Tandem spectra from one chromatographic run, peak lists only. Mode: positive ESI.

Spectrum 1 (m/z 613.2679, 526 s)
HIGH [>20%]:
313.120	369.182	557.206	613.269
MID [5-20%]:
181.026	189.031	227.047	245.094	283.109	501.144

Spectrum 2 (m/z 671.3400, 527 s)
HIGH [>20%]:
313.120	314.123	369.182	370.186	371.188	558.209	559.212	614.272	615.275	671.338

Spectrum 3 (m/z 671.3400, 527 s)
HIGH [>20%]:
613.738	614.415	615.233
MID [5-20%]:
370.222	558.241
LOW [<5%]:
369.241

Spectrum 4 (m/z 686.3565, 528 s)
HIGH [>20%]:
669.288
MID [5-20%]:
571.525	627.426	629.617	630.352	669.981
LOW [<5%]:
184.113	341.234	592.456

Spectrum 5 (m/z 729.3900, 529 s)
HIGH [>20%]:
669.389	670.438
MID [5-20%]:
613.325	614.272	671.326	672.239
LOW [<5%]:
676.405	699.771	712.463

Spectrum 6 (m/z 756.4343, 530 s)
HIGH [>20%]:
669.313
MID [5-20%]:
613.388	670.345
LOW [<5%]:
697.210	708.253	713.469	747.443

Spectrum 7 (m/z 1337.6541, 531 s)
HIGH [>20%]:
613.221	669.288
MID [5-20%]:
557.146

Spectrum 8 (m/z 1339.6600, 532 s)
HIGH [>20%]:
613.238	614.222	615.198	669.334	670.306	671.299
MID [5-20%]:
557.202	558.191	559.171
LOW [<5%]:
369.196

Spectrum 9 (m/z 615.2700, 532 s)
HIGH [>20%]:
313.120	314.123	315.125	370.186	371.188	558.210	559.212	615.275
MID [5-20%]:
181.026	369.182

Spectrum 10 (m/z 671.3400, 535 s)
HIGH [>20%]:
181.026	313.120	369.182	370.186	371.188	558.209	559.212	614.272	615.275	671.339

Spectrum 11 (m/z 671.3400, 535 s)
HIGH [>20%]:
614.348	615.243
MID [5-20%]:
370.224	558.232	559.242	613.537
LOW [<5%]:
369.226

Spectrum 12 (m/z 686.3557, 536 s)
HIGH [>20%]:
669.398
LOW [<5%]:
496.280	627.506	668.455

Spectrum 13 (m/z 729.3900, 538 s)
HIGH [>20%]:
669.369	670.387	671.492
MID [5-20%]:
614.396
LOW [<5%]:
613.178	644.440	711.588

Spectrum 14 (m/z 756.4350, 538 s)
HIGH [>20%]:
669.398	696.348
MID [5-20%]:
538.281	613.276	671.258	697.385	698.998	707.513	713.553	738.252

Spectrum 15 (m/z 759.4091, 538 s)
HIGH [>20%]:
227.068	401.208	575.349	701.357
MID [5-20%]:
127.015	197.057	245.094	363.172	419.234	691.316

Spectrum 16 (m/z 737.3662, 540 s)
HIGH [>20%]:
195.042	369.182	546.257	557.206	613.268	669.331
MID [5-20%]:
301.211	313.120	547.260	655.419

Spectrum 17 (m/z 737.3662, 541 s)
HIGH [>20%]:
669.404
MID [5-20%]:
655.458
LOW [<5%]:
546.331	613.313

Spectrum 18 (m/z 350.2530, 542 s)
HIGH [>20%]:
171.120
MID [5-20%]:
115.094	133.104	143.089	218.157	350.254
LOW [<5%]:
117.073	135.084

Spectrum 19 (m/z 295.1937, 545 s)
HIGH [>20%]:
263.201	277.262
MID [5-20%]:
109.035	155.137	183.202	197.207	235.035	238.270	239.243	245.246

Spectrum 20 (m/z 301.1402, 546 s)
HIGH [>20%]:
300.144	301.143
MID [5-20%]:
301.211
LOW [<5%]:
300.027	300.043	300.074	300.198	300.232	300.247	300.279

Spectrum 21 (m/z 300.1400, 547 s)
HIGH [>20%]:
283.253	300.144
MID [5-20%]:
282.171
LOW [<5%]:
215.036

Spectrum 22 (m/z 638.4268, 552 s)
HIGH [>20%]:
353.188	354.191	526.224	582.285
MID [5-20%]:
165.031	184.073	297.125	298.128	525.220	581.282

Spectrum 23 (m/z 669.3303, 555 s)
HIGH [>20%]:
195.042	369.213	557.207	613.269
MID [5-20%]:
165.031	229.099	245.094	363.172	385.214	669.329

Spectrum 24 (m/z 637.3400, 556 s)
HIGH [>20%]:
353.188	581.283	637.341
MID [5-20%]:
525.222
LOW [<5%]:
165.031	297.125

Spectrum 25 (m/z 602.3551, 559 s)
HIGH [>20%]:
384.159	602.347
MID [5-20%]:
165.946	585.402	593.246
LOW [<5%]:
219.140	241.099	583.795	584.452	593.976

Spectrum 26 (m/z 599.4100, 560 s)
HIGH [>20%]:
133.086	219.174	220.178	221.181	258.012	259.015	260.009	340.283
MID [5-20%]:
177.112	341.287

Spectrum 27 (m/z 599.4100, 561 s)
HIGH [>20%]:
219.162	220.159	221.137	581.463	582.446
MID [5-20%]:
258.018	259.241	260.048	526.272	541.252

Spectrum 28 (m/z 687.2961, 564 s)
HIGH [>20%]:
198.992	331.086	387.149	519.110	575.172	631.234
MID [5-20%]:
687.297
LOW [<5%]:
147.117	239.047

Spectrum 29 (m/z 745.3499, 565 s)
HIGH [>20%]:
685.532	726.818	727.615	728.596
MID [5-20%]:
660.501	684.791	686.421	687.292	701.523	702.613

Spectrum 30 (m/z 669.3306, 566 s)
HIGH [>20%]:
195.042	369.184	557.207	613.269	669.331
MID [5-20%]:
165.031	181.026	313.120	363.172	385.214

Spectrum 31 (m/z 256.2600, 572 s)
HIGH [>20%]:
171.985	196.198	203.218	238.201	239.203
MID [5-20%]:
123.091	157.024	165.058	200.227	214.094

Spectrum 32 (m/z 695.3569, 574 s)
HIGH [>20%]:
184.073
MID [5-20%]:
185.077	457.192

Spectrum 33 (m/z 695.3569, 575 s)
HIGH [>20%]:
184.056	637.328	677.484
MID [5-20%]:
185.078	365.014	457.203	609.989	621.460	635.412	659.410

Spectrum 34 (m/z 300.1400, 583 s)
HIGH [>20%]:
282.332	283.307
MID [5-20%]:
168.167	214.879	240.947	256.032	268.251
LOW [<5%]:
259.128	264.322	272.210

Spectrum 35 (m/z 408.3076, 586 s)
HIGH [>20%]:
248.162	249.165	250.178	266.173	267.176
MID [5-20%]:
94.026	178.120	221.175	268.178	390.297

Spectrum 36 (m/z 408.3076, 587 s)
HIGH [>20%]:
221.130	249.167	250.133	266.145	362.304	406.331
MID [5-20%]:
220.186	222.192	248.148	267.140

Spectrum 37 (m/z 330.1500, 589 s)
HIGH [>20%]:
186.061	207.217	269.291	270.252	272.274	294.073	311.125	312.275	313.206
MID [5-20%]:
302.208

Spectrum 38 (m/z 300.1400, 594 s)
HIGH [>20%]:
72.059	255.234	282.185	283.272
MID [5-20%]:
241.068	241.800	243.237	244.150	264.265	265.167

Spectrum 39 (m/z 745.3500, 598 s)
HIGH [>20%]:
631.234	687.297
MID [5-20%]:
133.086	184.073	235.973	387.147	575.170	745.351
LOW [<5%]:
349.065	669.719

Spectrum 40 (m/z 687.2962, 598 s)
HIGH [>20%]:
198.992	331.086	387.149	575.172	631.235
MID [5-20%]:
519.110	687.297
LOW [<5%]:
239.047

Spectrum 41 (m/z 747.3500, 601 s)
HIGH [>20%]:
688.286	689.287
MID [5-20%]:
687.280	729.665	747.360
LOW [<5%]:
711.213

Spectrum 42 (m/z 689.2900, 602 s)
HIGH [>20%]:
389.146	576.175	577.171	632.238	633.233	689.296
MID [5-20%]:
200.989	333.083	388.152	521.107

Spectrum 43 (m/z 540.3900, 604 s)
HIGH [>20%]:
104.107	184.073	185.077	186.078	540.392
MID [5-20%]:
105.110	522.383

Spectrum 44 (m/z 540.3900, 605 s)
HIGH [>20%]:
521.431	522.419
MID [5-20%]:
184.049	185.070
LOW [<5%]:
186.064	520.417	523.392

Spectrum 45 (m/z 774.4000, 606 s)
HIGH [>20%]:
687.296
MID [5-20%]:
671.178	689.153	711.250	714.235	716.455	736.298	738.331	756.483	757.617

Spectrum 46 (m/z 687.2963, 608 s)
HIGH [>20%]:
331.086	387.148	575.172	631.234	687.297
MID [5-20%]:
198.992	519.110

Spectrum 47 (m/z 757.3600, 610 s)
HIGH [>20%]:
357.164	443.201	457.216
MID [5-20%]:
157.068	319.112	427.206
LOW [<5%]:
301.101	375.175	645.089	701.156

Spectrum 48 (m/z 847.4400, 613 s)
HIGH [>20%]:
457.226	757.414
MID [5-20%]:
443.234

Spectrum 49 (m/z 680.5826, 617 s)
HIGH [>20%]:
595.233	596.078	620.166	621.167	622.600	644.119	662.666	663.583	672.077
MID [5-20%]:
623.449

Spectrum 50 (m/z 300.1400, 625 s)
HIGH [>20%]:
282.239	283.281
MID [5-20%]:
211.094	216.103	241.232	242.026	256.307	263.067	265.203	274.926

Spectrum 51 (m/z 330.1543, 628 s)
HIGH [>20%]:
330.155
MID [5-20%]:
145.104	186.058
LOW [<5%]:
258.098	268.263

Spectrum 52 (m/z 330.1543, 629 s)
HIGH [>20%]:
186.039	207.172	258.114	268.314	269.190	270.253	272.081	311.307	312.268	313.274

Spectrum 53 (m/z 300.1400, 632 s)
HIGH [>20%]:
242.207	283.343
MID [5-20%]:
138.105	168.081	189.144	239.180	240.238	245.135	258.965	264.102

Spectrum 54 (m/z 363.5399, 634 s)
HIGH [>20%]:
90.126	97.063	106.015	172.838	196.766	198.796	226.217	229.740	360.308

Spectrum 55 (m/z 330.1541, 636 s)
HIGH [>20%]:
330.155
MID [5-20%]:
145.104	186.058
LOW [<5%]:
258.098	268.263

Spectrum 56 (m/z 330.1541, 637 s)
HIGH [>20%]:
88.073	186.020	207.058	268.330	270.206	272.070	298.322	312.325	313.228
MID [5-20%]:
256.247

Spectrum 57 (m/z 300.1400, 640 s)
HIGH [>20%]:
282.310	283.210
MID [5-20%]:
198.984	212.145	229.171	240.155	241.073	255.881	257.233	265.168

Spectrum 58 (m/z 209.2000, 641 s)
HIGH [>20%]:
139.144	149.027	167.019	182.159	191.096
LOW [<5%]:
135.022	153.157

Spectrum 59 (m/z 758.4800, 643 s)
HIGH [>20%]:
357.165	457.216	458.220	726.342
MID [5-20%]:
184.073	358.167	505.233	670.283	702.307	725.340

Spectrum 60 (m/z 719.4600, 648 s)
HIGH [>20%]:
184.073	191.143	607.237	663.299
MID [5-20%]:
192.146	551.174
LOW [<5%]:
135.080	193.150

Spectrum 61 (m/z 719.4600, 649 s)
HIGH [>20%]:
646.384	663.371	702.437
MID [5-20%]:
607.270	701.258
LOW [<5%]:
191.150	192.211	645.535	661.473

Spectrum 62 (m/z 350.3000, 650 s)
HIGH [>20%]:
171.109	218.137
MID [5-20%]:
143.056
LOW [<5%]:
115.078	144.078	332.274

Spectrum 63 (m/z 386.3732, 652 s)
HIGH [>20%]:
327.104	350.249	368.415	369.230
MID [5-20%]:
156.171	310.341	325.219	351.342	377.731	382.341

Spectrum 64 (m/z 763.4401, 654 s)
HIGH [>20%]:
763.436
MID [5-20%]:
208.112	256.015
LOW [<5%]:
329.984	350.301	358.442	371.164	508.592	579.384	631.789

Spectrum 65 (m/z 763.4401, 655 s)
HIGH [>20%]:
256.027	507.670	508.676	703.290	704.137	705.230	706.027	745.638	746.596
MID [5-20%]:
754.632

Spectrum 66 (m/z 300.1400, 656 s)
HIGH [>20%]:
282.298	283.229
MID [5-20%]:
151.074	168.172	200.861	237.271	241.283	242.012	258.723	298.209

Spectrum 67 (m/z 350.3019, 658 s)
HIGH [>20%]:
171.095	218.163
MID [5-20%]:
143.042
LOW [<5%]:
115.118

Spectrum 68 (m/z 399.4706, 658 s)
HIGH [>20%]:
299.152	358.420
MID [5-20%]:
199.143	381.228
LOW [<5%]:
255.263	296.244	353.300

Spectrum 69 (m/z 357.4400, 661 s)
HIGH [>20%]:
357.439
MID [5-20%]:
356.433	357.146
LOW [<5%]:
356.351	357.329	357.350	357.367

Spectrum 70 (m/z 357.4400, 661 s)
HIGH [>20%]:
281.969	311.309	339.223	340.110
MID [5-20%]:
90.110	283.086	299.207	300.983	322.074	325.381

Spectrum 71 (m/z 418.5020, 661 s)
HIGH [>20%]:
376.456	377.458
MID [5-20%]:
98.975	357.435
LOW [<5%]:
358.352

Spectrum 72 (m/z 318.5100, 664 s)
HIGH [>20%]:
78.098	108.132	122.127	192.160	206.212	276.184	287.799	290.236	299.907	301.334

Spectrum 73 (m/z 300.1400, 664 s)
HIGH [>20%]:
123.129	168.060	282.304	283.244
MID [5-20%]:
88.091	179.096	240.223	243.159	254.935	255.717

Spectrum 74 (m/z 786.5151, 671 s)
HIGH [>20%]:
120.966	374.207	413.268	435.251	533.229
MID [5-20%]:
254.247	283.143	311.296	487.218	562.376

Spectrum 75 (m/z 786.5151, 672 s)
HIGH [>20%]:
374.263	533.175
MID [5-20%]:
435.190	728.511
LOW [<5%]:
768.548	769.584

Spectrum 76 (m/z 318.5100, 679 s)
HIGH [>20%]:
127.159	199.181	206.007	271.944	300.240	301.210
MID [5-20%]:
136.029	154.141	204.235	282.088

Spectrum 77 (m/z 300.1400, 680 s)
HIGH [>20%]:
80.996	86.104	104.017	156.085	171.074	207.017	227.124	239.872	245.206	276.906

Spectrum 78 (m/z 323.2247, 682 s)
HIGH [>20%]:
263.085	265.236	287.128	305.295
MID [5-20%]:
109.053	175.191	206.987	245.217	291.243	306.323

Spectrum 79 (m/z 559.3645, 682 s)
HIGH [>20%]:
211.002	445.247	447.211	503.274
MID [5-20%]:
133.086	164.919	508.011	519.575	540.377	543.289

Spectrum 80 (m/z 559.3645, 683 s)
HIGH [>20%]:
474.023	499.242	501.342	503.298	522.893	540.737	541.475	542.445
MID [5-20%]:
447.318	500.401

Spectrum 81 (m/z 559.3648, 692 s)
HIGH [>20%]:
503.254
MID [5-20%]:
541.401	542.412
LOW [<5%]:
504.162

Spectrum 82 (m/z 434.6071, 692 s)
HIGH [>20%]:
134.133

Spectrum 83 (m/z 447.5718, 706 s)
HIGH [>20%]:
147.095
MID [5-20%]:
104.134	128.145	148.160

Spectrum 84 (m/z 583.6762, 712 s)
HIGH [>20%]:
219.255	413.317	498.722	523.128	525.441	565.177	566.545
MID [5-20%]:
524.216	551.521	553.255

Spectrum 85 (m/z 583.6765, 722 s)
HIGH [>20%]:
164.919	219.174	281.173	413.266	538.374
MID [5-20%]:
100.047	169.818	198.914	247.227	571.813

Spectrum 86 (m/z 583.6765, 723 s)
HIGH [>20%]:
219.224	497.889	499.079	523.228	525.238	547.010	548.294	565.242	566.326	567.510

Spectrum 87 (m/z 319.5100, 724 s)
HIGH [>20%]:
301.314
MID [5-20%]:
95.092	123.074	135.158	137.128	149.178	151.151	219.225	235.291	263.243

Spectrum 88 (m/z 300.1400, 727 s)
HIGH [>20%]:
215.000	240.047	282.183	283.158
MID [5-20%]:
81.100	157.106	237.218	239.118	257.790	265.114

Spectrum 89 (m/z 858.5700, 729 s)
HIGH [>20%]:
738.739	757.041	772.911	774.182	798.433	800.370	822.463	827.050	840.468	841.785

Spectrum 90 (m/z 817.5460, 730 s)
HIGH [>20%]:
576.233	632.337	688.317
MID [5-20%]:
219.166	631.685

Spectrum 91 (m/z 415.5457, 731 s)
HIGH [>20%]:
115.046
LOW [<5%]:
119.048	357.073

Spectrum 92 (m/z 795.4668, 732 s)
HIGH [>20%]:
227.068	311.258	401.208	437.266	611.406
MID [5-20%]:
127.016	245.094	281.247	527.214
LOW [<5%]:
189.031

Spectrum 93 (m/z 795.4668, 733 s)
HIGH [>20%]:
737.356
MID [5-20%]:
437.243	611.407

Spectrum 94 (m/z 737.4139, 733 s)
HIGH [>20%]:
127.015	227.068	245.094	281.247	311.258	401.209	437.266	611.406
MID [5-20%]:
189.031	241.063

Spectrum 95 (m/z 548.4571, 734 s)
HIGH [>20%]:
463.000	464.094	488.003	489.067	490.139	491.087	512.168	530.470	531.342
MID [5-20%]:
539.953

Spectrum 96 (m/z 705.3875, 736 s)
HIGH [>20%]:
405.229
MID [5-20%]:
495.189	649.326

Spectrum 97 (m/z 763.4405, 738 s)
HIGH [>20%]:
678.055	703.388	705.221	727.161	745.242	746.362
MID [5-20%]:
678.963	700.378	706.050	719.730

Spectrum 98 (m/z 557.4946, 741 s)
HIGH [>20%]:
257.021	557.495

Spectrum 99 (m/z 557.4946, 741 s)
HIGH [>20%]:
256.959
MID [5-20%]:
257.971	258.981
LOW [<5%]:
540.395

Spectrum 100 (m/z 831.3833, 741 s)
HIGH [>20%]:
431.184	531.236	725.340	743.297	799.359
MID [5-20%]:
163.061	343.079	357.165	361.105	375.121

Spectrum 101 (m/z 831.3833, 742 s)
HIGH [>20%]:
531.250	725.402	775.374	799.417
MID [5-20%]:
431.204	743.347
LOW [<5%]:
383.213

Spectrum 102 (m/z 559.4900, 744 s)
HIGH [>20%]:
257.022	259.018	559.492
MID [5-20%]:
258.025

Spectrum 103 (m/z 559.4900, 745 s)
HIGH [>20%]:
258.997
MID [5-20%]:
257.035	257.987	260.007	501.064	503.320	541.477	542.429

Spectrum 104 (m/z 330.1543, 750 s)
HIGH [>20%]:
145.102	186.067	207.156	244.833	268.285	272.028	312.311	313.349
MID [5-20%]:
197.060	283.191

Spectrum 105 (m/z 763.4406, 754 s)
HIGH [>20%]:
405.240	439.127	495.191	763.436
MID [5-20%]:
195.042	705.391

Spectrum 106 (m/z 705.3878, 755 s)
HIGH [>20%]:
195.042	405.240	439.128	495.191
MID [5-20%]:
406.244
LOW [<5%]:
165.031	245.094

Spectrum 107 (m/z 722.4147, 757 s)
HIGH [>20%]:
133.086	177.114	195.042	247.205	291.232	405.239	495.189	719.706
MID [5-20%]:
129.142	319.875

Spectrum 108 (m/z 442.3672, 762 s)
HIGH [>20%]:
357.147	385.178
MID [5-20%]:
104.867	107.008	113.878	247.294	272.154	301.970	309.277	404.831

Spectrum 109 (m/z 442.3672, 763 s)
HIGH [>20%]:
312.701	357.240	369.192	382.683	383.930	385.090	424.279	425.321
MID [5-20%]:
313.380	358.180

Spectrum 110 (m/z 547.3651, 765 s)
HIGH [>20%]:
529.295	530.467
MID [5-20%]:
413.345	428.899	431.230	473.567	486.398	487.171	489.279	511.369

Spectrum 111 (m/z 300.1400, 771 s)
HIGH [>20%]:
240.798	264.104	281.944	283.151
MID [5-20%]:
106.049	163.070	183.220	200.188	242.803	258.890

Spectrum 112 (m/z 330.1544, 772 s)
HIGH [>20%]:
145.164	186.003	207.149	238.132	268.279	270.172	272.181	311.350	312.263	313.191

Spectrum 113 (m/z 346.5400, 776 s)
HIGH [>20%]:
123.166	207.185	217.225	260.189	283.192	286.198	303.125	305.051	328.070	329.178

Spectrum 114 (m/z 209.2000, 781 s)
HIGH [>20%]:
149.024	167.021	191.180
MID [5-20%]:
139.159	153.197

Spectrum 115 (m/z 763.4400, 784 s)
HIGH [>20%]:
439.128	495.190	579.381	580.384	705.389	763.437
MID [5-20%]:
496.193	706.393
LOW [<5%]:
369.184

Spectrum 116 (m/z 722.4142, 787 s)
HIGH [>20%]:
133.086	233.871	247.205	291.232
MID [5-20%]:
96.942	97.894	198.099	222.089	369.930	715.728

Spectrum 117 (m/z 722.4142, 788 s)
HIGH [>20%]:
705.478
MID [5-20%]:
704.490

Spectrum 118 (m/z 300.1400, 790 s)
HIGH [>20%]:
240.067	242.078	258.178	282.208	283.268
MID [5-20%]:
106.073	107.968	167.126	168.049	198.946

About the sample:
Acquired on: LTQ Velos ETD
Run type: pooled QC
Method: LC-MS/MS lipidomics, positive mode
Study: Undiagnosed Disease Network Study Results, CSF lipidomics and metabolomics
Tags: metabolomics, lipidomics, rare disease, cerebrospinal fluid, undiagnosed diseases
